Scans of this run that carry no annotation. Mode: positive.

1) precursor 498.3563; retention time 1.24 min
- Tall [50-100%]: 399.250
- Medium [10-50%]: 299.162 / 498.353
- Short [0-10%]: 100.113 / 101.098 / 143.011 / 199.073 / 309.295 / 372.977

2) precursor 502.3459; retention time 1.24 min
- Tall [50-100%]: 361.272
- Medium [10-50%]: 313.276 / 415.206 / 502.348
- Short [0-10%]: 88.080 / 119.087 / 131.084 / 133.085 / 171.118 / 203.180 / 269.218 / 361.238 / 420.197 / 430.764 / 449.269 / 467.275 / 485.299 / 493.830

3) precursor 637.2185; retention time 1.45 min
- Tall [50-100%]: 637.217
- Medium [10-50%]: 59.063
- Short [0-10%]: 89.065 / 456.193 / 517.358 / 619.439 / 620.417 / 620.445 / 635.180

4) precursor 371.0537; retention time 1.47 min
- Tall [50-100%]: 195.038 / 371.056
- Medium [10-50%]: 59.062 / 116.968 / 159.018 / 268.267 / 329.012 / 336.309 / 355.083
- Short [0-10%]: 85.030 / 118.984 / 232.987 / 311.013 / 353.262

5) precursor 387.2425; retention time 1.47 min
- Tall [50-100%]: 267.162
- Medium [10-50%]: 285.174 / 327.186
- Short [0-10%]: 59.062 / 71.952 / 85.027 / 101.115 / 171.112 / 193.027 / 193.059 / 195.032 / 266.308 / 268.186 / 327.073 / 328.254 / 345.201 / 369.044 / 370.222

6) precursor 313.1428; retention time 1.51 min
- Tall [50-100%]: 91.055 / 149.024
- Medium [10-50%]: 205.086 / 296.187
- Short [0-10%]: 59.064 / 118.089 / 119.089 / 121.027 / 149.098 / 205.098 / 279.184 / 296.230

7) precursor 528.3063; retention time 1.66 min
- Tall [50-100%]: 387.286 / 528.312
- Medium [10-50%]: 469.266 / 510.301
- Short [0-10%]: 69.074 / 104.104 / 339.282 / 343.309 / 423.274 / 424.135

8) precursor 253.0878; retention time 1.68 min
- Tall [50-100%]: 116.968 / 195.036
- Medium [10-50%]: 59.063
- Short [0-10%]: 88.938 / 114.951 / 134.978 / 152.988 / 235.180 / 253.090

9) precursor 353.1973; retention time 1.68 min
- Tall [50-100%]: 293.179
- Medium [10-50%]: 232.984 / 293.005 / 311.192 / 353.194
- Short [0-10%]: 59.061 / 98.978 / 148.889 / 195.039 / 232.918 / 250.996 / 293.031 / 294.190 / 311.005 / 311.183 / 336.301

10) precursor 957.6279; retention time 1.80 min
- Tall [50-100%]: 496.340
- Medium [10-50%]: 400.341 / 401.342 / 957.622
- Short [0-10%]: 184.076 / 339.284 / 341.279 / 425.371 / 477.274 / 478.285 / 478.314 / 480.314 / 502.289 / 503.297 / 504.294 / 895.510 / 940.685

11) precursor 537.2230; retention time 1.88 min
- Tall [50-100%]: 537.219
- Medium [10-50%]: 343.193 / 477.184
- Short [0-10%]: 146.873 / 148.892 / 195.032 / 232.982 / 250.997 / 319.194 / 342.271 / 416.032 / 417.148 / 417.169 / 477.220 / 477.271 / 478.182 / 495.201

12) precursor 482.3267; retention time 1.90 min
- Tall [50-100%]: 341.293
- Medium [10-50%]: 235.148 / 339.290 / 340.293 / 464.302
- Short [0-10%]: 133.087 / 220.124 / 237.164 / 283.175 / 308.301 / 309.298 / 310.300 / 331.145 / 421.262 / 424.343 / 462.295 / 465.215 / 465.375

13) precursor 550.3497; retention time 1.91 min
- Tall [50-100%]: 184.073 / 550.350
- Medium [10-50%]: 533.258
- Short [0-10%]: 86.096 / 119.085 / 124.999 / 149.023 / 205.088 / 207.064 / 237.160 / 283.096 / 309.126 / 341.135 / 367.276 / 399.180 / 413.197 / 417.174 / 475.200

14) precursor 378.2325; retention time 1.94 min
- Tall [50-100%]: 319.194
- Medium [10-50%]: 279.093 / 378.232
- Short [0-10%]: 59.064 / 100.115 / 133.033 / 195.032 / 201.050 / 238.982 / 257.083 / 257.969 / 284.972 / 297.012 / 320.207 / 337.216

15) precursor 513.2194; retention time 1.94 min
- Tall [50-100%]: 513.219
- Medium [10-50%]: 195.037 / 232.981 / 319.197
- Short [0-10%]: 59.063 / 89.061 / 116.970 / 146.878 / 149.077 / 184.078 / 185.077 / 186.078 / 250.996 / 319.233 / 328.215 / 383.271 / 457.212

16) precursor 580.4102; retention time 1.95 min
- Tall [50-100%]: 522.355
- Medium [10-50%]: 184.073 / 580.406
- Short [0-10%]: 104.108 / 282.279 / 300.293 / 339.292 / 340.296 / 439.281 / 457.201 / 459.201 / 459.222 / 475.230 / 481.312 / 504.346 / 518.251 / 520.250

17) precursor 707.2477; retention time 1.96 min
- Tall [50-100%]: 427.012 / 707.251
- Medium [10-50%]: 513.222
- Short [0-10%]: 184.075 / 195.038 / 232.985 / 324.904 / 324.922 / 342.922 / 445.018 / 533.353 / 647.451 / 689.252 / 690.366 / 704.957

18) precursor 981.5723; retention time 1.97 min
- Tall [50-100%]: 502.290
- Medium [10-50%]: 459.245
- Short [0-10%]: 441.235 / 506.729 / 859.477 / 877.474

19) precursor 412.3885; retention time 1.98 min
- Tall [50-100%]: 59.063 / 412.391
- Medium [10-50%]: 100.114 / 217.017 / 232.987 / 293.002 / 352.045
- Short [0-10%]: 83.087 / 85.031 / 143.148 / 146.882 / 148.886 / 149.033 / 218.024 / 311.014 / 336.325 / 352.031 / 376.305

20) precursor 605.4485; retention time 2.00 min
- Tall [50-100%]: 325.217
- Medium [10-50%]: 217.016 / 411.044 / 518.252
- Short [0-10%]: 59.062 / 195.041 / 195.052 / 282.280 / 283.280 / 301.291 / 324.197 / 340.289 / 411.095 / 411.323 / 435.193 / 457.200 / 545.379 / 546.256

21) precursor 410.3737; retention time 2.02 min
- Tall [50-100%]: 149.023 / 410.373
- Medium [10-50%]: 59.063 / 167.036 / 375.251 / 393.227
- Short [0-10%]: 57.072 / 71.087 / 113.133 / 115.076 / 261.149 / 279.159 / 307.193 / 319.195 / 374.308 / 374.330 / 393.310 / 393.336

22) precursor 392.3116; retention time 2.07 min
- Tall [50-100%]: 392.310
- Medium [10-50%]: 262.178 / 271.945 / 374.298
- Short [0-10%]: 100.115 / 113.059 / 136.074 / 143.086 / 149.022 / 150.025 / 164.103 / 207.162 / 276.197 / 290.213 / 357.288 / 357.306 / 374.307 / 375.319

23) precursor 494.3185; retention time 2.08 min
- Tall [50-100%]: 195.036
- Medium [10-50%]: 116.969
- Short [0-10%]: 134.977 / 282.281 / 282.292 / 283.179 / 300.291 / 309.116 / 434.210 / 450.345

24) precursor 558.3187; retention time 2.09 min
- Tall [50-100%]: 417.299 / 558.320
- Medium [10-50%]: 497.192 / 498.224
- Short [0-10%]: 173.125 / 216.061 / 243.960 / 358.313 / 460.279 / 475.019 / 540.306 / 541.394

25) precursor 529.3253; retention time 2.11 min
- Tall [50-100%]: 529.329
- Medium [10-50%]: 470.273
- Short [0-10%]: 89.062 / 104.107 / 133.083 / 162.947 / 184.068 / 327.290 / 329.208 / 330.205 / 335.225 / 433.279 / 445.203 / 486.264 / 492.288 / 492.339 / 512.194 / 512.424

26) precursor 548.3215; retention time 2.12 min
- Tall [50-100%]: 531.273
- Medium [10-50%]: 119.086 / 263.127 / 397.201
- Short [0-10%]: 104.108 / 133.065 / 135.082 / 184.074 / 195.037 / 235.150 / 243.102 / 307.118 / 411.180 / 489.236 / 530.362

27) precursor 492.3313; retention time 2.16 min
- Tall [50-100%]: 492.339
- Medium [10-50%]: 251.048 / 307.111 / 363.172 / 419.234 / 475.299
- Short [0-10%]: 72.082 / 83.087 / 86.095 / 100.111 / 163.011 / 433.149 / 433.276

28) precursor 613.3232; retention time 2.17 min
- Tall [50-100%]: 553.260 / 613.317
- Medium [10-50%]: 83.061 / 195.042 / 553.231 / 554.266
- Short [0-10%]: 237.094 / 259.086 / 319.221 / 531.266

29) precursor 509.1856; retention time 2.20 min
- Tall [50-100%]: 509.184
- Medium [10-50%]: 184.077 / 223.056 / 368.287 / 448.222 / 453.117
- Short [0-10%]: 104.109 / 105.111 / 124.998 / 143.085 / 215.148 / 271.212 / 321.018 / 367.293 / 397.052 / 453.147 / 479.171 / 492.306

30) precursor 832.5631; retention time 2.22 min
- Tall [50-100%]: 302.305 / 832.570
- Medium [10-50%]: 284.297
- Short [0-10%]: 119.088 / 133.066 / 254.271 / 266.290 / 282.284 / 301.342 / 355.076 / 441.207 / 464.320 / 502.266 / 531.274 / 548.295 / 553.250 / 554.244 / 771.443

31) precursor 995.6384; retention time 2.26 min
- Tall [50-100%]: 532.336
- Medium [10-50%]: 464.314 / 465.316 / 473.262
- Short [0-10%]: 292.302 / 310.305 / 446.309 / 447.306 / 462.841 / 465.276 / 465.420 / 487.312 / 531.283 / 532.267 / 580.367 / 580.397 / 581.382 / 976.557

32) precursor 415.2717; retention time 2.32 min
- Tall [50-100%]: 295.195
- Medium [10-50%]: 313.205 / 355.216
- Short [0-10%]: 119.087 / 232.986 / 281.179 / 296.199 / 303.087 / 331.219 / 355.256 / 373.228 / 398.309

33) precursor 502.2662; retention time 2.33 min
- Tall [50-100%]: 441.210 / 502.263
- Medium [10-50%]: 441.980 / 459.224
- Short [0-10%]: 100.113 / 118.919 / 161.957 / 195.035 / 459.251 / 459.271 / 485.362

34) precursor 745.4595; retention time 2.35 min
- Tall [50-100%]: 489.222
- Medium [10-50%]: 685.258
- Short [0-10%]: 148.892 / 232.985 / 250.990 / 355.274 / 356.082 / 429.014 / 459.223 / 489.047 / 507.225 / 551.365 / 649.410 / 683.246 / 685.216 / 685.417 / 745.452

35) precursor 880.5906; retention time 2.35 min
- Tall [50-100%]: 531.276
- Medium [10-50%]: 350.324 / 548.301 / 880.583
- Short [0-10%]: 119.087 / 133.065 / 151.095 / 243.101 / 263.128 / 333.301 / 397.204 / 411.173 / 411.192 / 502.254 / 529.555 / 759.473 / 818.533 / 820.555

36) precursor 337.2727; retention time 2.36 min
- Tall [50-100%]: 277.027 / 279.095 / 337.274
- Medium [10-50%]: 59.062 / 143.126 / 195.032 / 201.044 / 216.948 / 216.962 / 217.019 / 279.083
- Short [0-10%]: 81.075 / 123.119 / 126.089 / 238.085 / 263.237

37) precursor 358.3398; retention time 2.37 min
- Tall [50-100%]: 59.063 / 341.093
- Medium [10-50%]: 256.965 / 358.344
- Short [0-10%]: 98.981 / 152.060 / 165.069 / 167.083 / 197.088 / 215.032 / 228.094 / 229.039 / 233.032 / 274.980 / 295.229 / 297.302 / 323.216 / 340.246

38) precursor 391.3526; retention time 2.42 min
- Tall [50-100%]: 149.023 / 391.354
- Medium [10-50%]: 59.062 / 116.968 / 167.032 / 195.036 / 196.037 / 197.037
- Short [0-10%]: 57.072 / 117.971 / 177.090 / 214.955 / 279.149 / 331.218 / 356.302 / 373.065 / 373.268 / 373.299

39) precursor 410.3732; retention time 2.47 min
- Tall [50-100%]: 149.023 / 410.374
- Medium [10-50%]: 59.063 / 393.230
- Short [0-10%]: 57.072 / 71.086 / 113.133 / 115.076 / 155.118 / 167.035 / 172.144 / 261.147 / 279.158 / 321.204 / 328.231 / 336.185 / 393.291 / 393.324

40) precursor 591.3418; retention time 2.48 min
- Tall [50-100%]: 591.339
- Medium [10-50%]: 59.063 / 531.216
- Short [0-10%]: 195.028 / 309.163 / 397.282 / 461.301 / 494.425 / 528.276 / 531.320 / 531.382 / 533.335 / 533.352 / 533.385 / 573.328 / 573.345 / 573.382 / 574.420

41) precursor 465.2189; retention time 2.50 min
- Tall [50-100%]: 235.150 / 293.304 / 331.148 / 361.202
- Medium [10-50%]: 173.019 / 220.130 / 225.067 / 237.164 / 281.109 / 311.311 / 391.280 / 403.221 / 405.055 / 405.209 / 447.299 / 465.217
- Short [0-10%]: 223.151 / 347.310

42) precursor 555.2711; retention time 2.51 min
- Tall [50-100%]: 555.271
- Medium [10-50%]: 355.068 / 372.096 / 497.286
- Short [0-10%]: 121.097 / 207.034 / 208.030 / 224.063 / 225.048 / 266.017 / 268.008 / 281.049 / 282.049 / 321.235 / 356.071 / 421.186

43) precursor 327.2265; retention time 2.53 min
- Tall [50-100%]: 327.227
- Short [0-10%]: 62.063 / 98.985 / 152.063 / 153.071 / 168.057 / 215.028 / 228.090 / 229.106 / 233.036 / 251.051 / 310.289

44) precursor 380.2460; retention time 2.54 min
- Tall [50-100%]: 321.210
- Medium [10-50%]: 193.140 / 322.211 / 339.188 / 380.247
- Short [0-10%]: 89.059 / 94.027 / 156.973 / 175.148 / 178.122 / 195.119 / 199.029 / 222.161 / 247.247 / 337.173 / 339.226 / 345.279 / 363.318

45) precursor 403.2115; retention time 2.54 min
- Tall [50-100%]: 403.212
- Medium [10-50%]: 343.205
- Short [0-10%]: 321.209 / 343.222 / 385.304

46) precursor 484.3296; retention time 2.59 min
- Tall [50-100%]: 484.329
- Medium [10-50%]: 341.303 / 343.310 / 466.315
- Short [0-10%]: 62.060 / 235.148 / 305.234 / 310.317 / 310.333 / 312.318 / 321.212 / 333.169 / 342.231 / 342.308 / 364.261 / 422.286 / 423.272 / 475.849

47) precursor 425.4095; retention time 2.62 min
- Tall [50-100%]: 100.113 / 326.305 / 425.409
- Medium [10-50%]: 305.228 / 408.337
- Short [0-10%]: 55.059 / 62.059 / 83.086 / 149.024 / 239.150 / 240.157 / 306.238 / 308.290 / 309.282 / 323.244 / 324.187 / 365.257 / 365.292

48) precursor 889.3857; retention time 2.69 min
- Tall [50-100%]: 253.089
- Medium [10-50%]: 195.036 / 695.353 / 889.387
- Short [0-10%]: 59.063 / 252.285 / 637.298 / 831.326

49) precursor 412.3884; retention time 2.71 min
- Tall [50-100%]: 59.063 / 412.386
- Medium [10-50%]: 100.112 / 217.017 / 218.020 / 232.981 / 353.266
- Short [0-10%]: 83.088 / 137.093 / 149.023 / 279.208 / 293.001 / 324.320 / 352.299 / 352.331 / 353.286 / 395.273 / 395.324

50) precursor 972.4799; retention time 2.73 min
- Tall [50-100%]: 637.304
- Medium [10-50%]: 581.242 / 654.330 / 972.479
- Short [0-10%]: 525.181 / 638.310

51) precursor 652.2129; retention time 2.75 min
- Tall [50-100%]: 635.289
- Medium [10-50%]: 621.351 / 637.302
- Short [0-10%]: 184.075 / 295.189 / 369.226

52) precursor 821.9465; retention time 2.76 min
- Tall [50-100%]: 637.306 / 659.287
- Medium [10-50%]: 581.243 / 654.337 / 656.816 / 821.941
- Short [0-10%]: 353.267 / 393.084 / 525.182 / 637.346 / 638.321 / 639.313 / 648.287 / 657.299 / 660.284 / 660.316

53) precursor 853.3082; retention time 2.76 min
- Tall [50-100%]: 659.287 / 853.312
- Medium [10-50%]: 217.018
- Short [0-10%]: 357.743 / 357.760 / 522.885 / 523.227 / 523.401 / 637.329 / 654.325 / 657.195 / 677.302 / 688.013 / 726.500

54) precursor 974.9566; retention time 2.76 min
- Tall [50-100%]: 637.299 / 659.283 / 974.958
- Medium [10-50%]: 581.226 / 581.248 / 637.327 / 638.297 / 639.306 / 644.323 / 662.329
- Short [0-10%]: 337.292 / 525.166 / 638.320 / 641.317 / 643.313 / 654.323 / 655.330 / 657.335

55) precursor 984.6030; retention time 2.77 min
- Tall [50-100%]: 637.304 / 654.331
- Medium [10-50%]: 581.243
- Short [0-10%]: 525.179 / 984.602

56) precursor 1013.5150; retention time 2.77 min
- Tall [50-100%]: 353.265 / 376.317 / 637.296 / 659.281 / 736.411
- Medium [10-50%]: 351.259 / 377.322 / 637.334 / 659.332 / 683.356 / 683.519 / 683.571 / 848.436
- Short [0-10%]: 516.891 / 517.389 / 659.305 / 683.529 / 687.500

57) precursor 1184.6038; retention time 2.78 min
- Tall [50-100%]: 531.272
- Medium [10-50%]: 637.307 / 854.313 / 1184.599
- Short [0-10%]: 119.088 / 217.019 / 263.124 / 307.112 / 397.194 / 411.177 / 548.305 / 581.238 / 654.330 / 659.301 / 660.297 / 853.289 / 853.312 / 854.359

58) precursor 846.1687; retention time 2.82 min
- Tall [50-100%]: 350.259 / 515.396 / 515.897
- Medium [10-50%]: 350.760 / 680.540 / 681.033
- Short [0-10%]: 223.056 / 231.143 / 295.197 / 387.243 / 454.216 / 514.246 / 516.398 / 517.670 / 661.612 / 680.866 / 722.482 / 784.479

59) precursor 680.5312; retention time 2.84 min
- Tall [50-100%]: 313.274 / 314.277 / 331.285 / 332.287 / 333.290 / 349.315 / 350.258 / 515.398
- Medium [10-50%]: 239.236 / 240.242 / 315.282 / 348.311 / 350.319 / 680.537
- Short [0-10%]: 231.144 / 241.243 / 295.197 / 387.243

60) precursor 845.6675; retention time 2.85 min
- Tall [50-100%]: 350.258 / 515.397
- Medium [10-50%]: 680.534 / 721.487
- Short [0-10%]: 350.756 / 409.221 / 453.220 / 514.227 / 515.241 / 573.419 / 647.453 / 660.606 / 723.500 / 773.415 / 783.465 / 783.505 / 785.490 / 845.657

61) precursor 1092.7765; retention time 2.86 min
- Tall [50-100%]: 699.509 / 700.512 / 762.505
- Medium [10-50%]: 432.227 / 626.466 / 1030.791
- Short [0-10%]: 295.192 / 387.239 / 388.256 / 607.451 / 608.469 / 625.465 / 702.512 / 736.489 / 760.528 / 761.506 / 761.545 / 938.749

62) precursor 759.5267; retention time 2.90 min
- Tall [50-100%]: 429.252 / 759.525
- Medium [10-50%]: 295.194 / 369.233 / 429.296 / 607.460 / 625.470 / 699.506
- Short [0-10%]: 184.071 / 281.052 / 313.205 / 371.051 / 371.067 / 387.241 / 447.266 / 504.098 / 565.077 / 565.369

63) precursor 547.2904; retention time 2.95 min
- Tall [50-100%]: 217.019
- Medium [10-50%]: 427.008 / 487.034 / 547.298
- Short [0-10%]: 195.033 / 295.202 / 324.899 / 353.266 / 353.330 / 369.357 / 427.034 / 428.010 / 445.023 / 467.408 / 487.064 / 488.293 / 488.326 / 512.389

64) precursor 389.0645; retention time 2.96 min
- Tall [50-100%]: 195.036
- Medium [10-50%]: 116.969 / 371.054
- Short [0-10%]: 134.978 / 152.988 / 329.008 / 389.066

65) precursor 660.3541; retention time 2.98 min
- Tall [50-100%]: 195.036 / 660.352
- Medium [10-50%]: 466.328
- Short [0-10%]: 116.968 / 134.981 / 294.310 / 312.319 / 312.336 / 330.276 / 353.264 / 379.274 / 379.288 / 445.261 / 448.327 / 504.270 / 504.288 / 564.299 / 616.338

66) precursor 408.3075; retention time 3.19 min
- Tall [50-100%]: 221.174 / 250.176 / 408.308
- Medium [10-50%]: 81.020 / 149.023 / 195.036 / 195.123 / 206.153 / 248.161 / 266.171 / 362.305 / 391.340 / 406.284
- Short [0-10%]: 220.163 / 222.184 / 249.169 / 362.325 / 391.361

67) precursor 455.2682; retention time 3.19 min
- Tall [50-100%]: 321.212 / 455.265
- Medium [10-50%]: 395.244
- Short [0-10%]: 232.985 / 261.112 / 339.223

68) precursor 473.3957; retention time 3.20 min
- Tall [50-100%]: 195.035 / 279.092
- Medium [10-50%]: 59.064 / 88.076 / 100.111 / 116.970 / 152.987 / 237.079 / 473.393
- Short [0-10%]: 101.121 / 195.055 / 217.020 / 237.091 / 310.217 / 420.229

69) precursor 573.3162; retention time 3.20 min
- Tall [50-100%]: 217.017 / 573.309
- Medium [10-50%]: 161.131 / 195.035 / 379.280 / 532.229
- Short [0-10%]: 119.085 / 133.089 / 133.099 / 175.112 / 397.185 / 411.185 / 445.235 / 510.293

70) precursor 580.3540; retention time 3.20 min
- Tall [50-100%]: 195.036
- Short [0-10%]: 116.968 / 134.982 / 367.290 / 386.147 / 386.388 / 395.349 / 415.336 / 520.246 / 520.306 / 580.362

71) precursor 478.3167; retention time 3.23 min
- Tall [50-100%]: 478.320
- Medium [10-50%]: 100.113 / 195.035 / 441.998 / 443.345
- Short [0-10%]: 88.074 / 137.137 / 165.090 / 193.066 / 297.085 / 309.209 / 313.266 / 337.269 / 369.304 / 425.340 / 443.249 / 461.257 / 461.364

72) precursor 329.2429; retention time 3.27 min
- Tall [50-100%]: 329.242
- Short [0-10%]: 57.070 / 62.063 / 72.087 / 98.987 / 116.970 / 195.034 / 311.311 / 311.330 / 312.214 / 312.328

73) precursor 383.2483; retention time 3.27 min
- Tall [50-100%]: 323.224
- Medium [10-50%]: 341.238
- Short [0-10%]: 309.207 / 322.985 / 324.231

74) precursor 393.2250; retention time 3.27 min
- Tall [50-100%]: 149.025 / 352.311 / 393.223
- Medium [10-50%]: 59.065 / 217.016 / 331.028 / 351.308
- Short [0-10%]: 150.026 / 151.084 / 167.037 / 172.117 / 249.218 / 271.191 / 306.929 / 341.263 / 341.283 / 359.283

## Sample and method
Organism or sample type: Mus musculus
Method: QTOF positive mode
Time: 36 weeks of age
Strain: BL6 (C57BL/6J)
Genotype: db/+ heterozygote
Material: sciatic nerve
Treatment: high-fat diet (54% kcal lard)
Dataset: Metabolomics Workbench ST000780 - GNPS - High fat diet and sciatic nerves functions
